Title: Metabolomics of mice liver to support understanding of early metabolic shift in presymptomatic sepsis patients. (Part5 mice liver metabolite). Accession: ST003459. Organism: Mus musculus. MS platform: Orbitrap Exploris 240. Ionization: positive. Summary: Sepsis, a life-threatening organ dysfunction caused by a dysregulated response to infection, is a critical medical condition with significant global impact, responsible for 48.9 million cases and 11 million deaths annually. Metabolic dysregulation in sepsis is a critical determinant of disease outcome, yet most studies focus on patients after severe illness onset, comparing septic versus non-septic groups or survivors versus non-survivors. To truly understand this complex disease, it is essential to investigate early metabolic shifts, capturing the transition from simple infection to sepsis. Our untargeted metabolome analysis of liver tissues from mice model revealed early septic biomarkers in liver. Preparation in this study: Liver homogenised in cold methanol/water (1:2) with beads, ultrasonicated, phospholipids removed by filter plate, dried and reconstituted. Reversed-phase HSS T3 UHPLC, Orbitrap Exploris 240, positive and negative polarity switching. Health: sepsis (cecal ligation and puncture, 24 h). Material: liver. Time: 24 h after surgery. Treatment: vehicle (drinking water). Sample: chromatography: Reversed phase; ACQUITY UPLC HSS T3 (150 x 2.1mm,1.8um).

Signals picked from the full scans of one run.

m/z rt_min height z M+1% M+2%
449.015 6.15 1.7e5 - - -
448.764 6.15 1.6e5 - - -
702.705 6.15 1.4e5 - - -
556.832 6.15 1.3e5 - - -
690.387 6.16 1.3e6 2 125 -
552.711 6.16 8.7e5 - - -
691.139 6.16 8.3e5 - - -
253.152 6.16 7.4e5 - - -
552.912 6.16 6.1e5 - - -
227.079 6.16 5.8e5 - - -
552.511 6.16 5.2e5 - - -
677.389 6.16 5.0e5 3 121 -
387.296 6.16 4.7e5 - - -
283.129 6.16 4.6e5 - - -
130.086 6.16 3.9e5 - - -
508.544 6.16 3.8e5 - - -
508.294 6.16 3.8e5 2 52 -
352.187 6.16 3.5e5 - - -
302.207 6.16 3.3e5 - - -
553.112 6.16 3.0e5 - - -
920.180 6.16 2.8e5 3 168 -
696.133 6.16 2.6e5 - - -
262.119 6.16 2.6e5 - - -
417.235 6.16 2.2e5 - - -
282.170 6.16 2.0e5 - - -
695.882 6.16 1.9e5 - - -
704.117 6.16 1.8e5 - - -
553.313 6.16 1.8e5 - - -
684.784 6.16 1.2e5 - - -
302.219 6.17 8.9e5 - - -
392.904 6.17 8.7e5 3 71 -
368.229 6.17 7.8e5 - - -
199.058 6.17 7.5e5 - - -
588.853 6.17 3.7e5 2 63 -
570.316 6.17 3.3e5 - - -
400.881 6.17 3.0e5 3 52 -
487.324 6.17 2.3e5 - - -
251.137 6.17 1.9e5 - - -
760.083 6.17 1.9e5 - - -
373.245 6.17 1.3e5 - - -
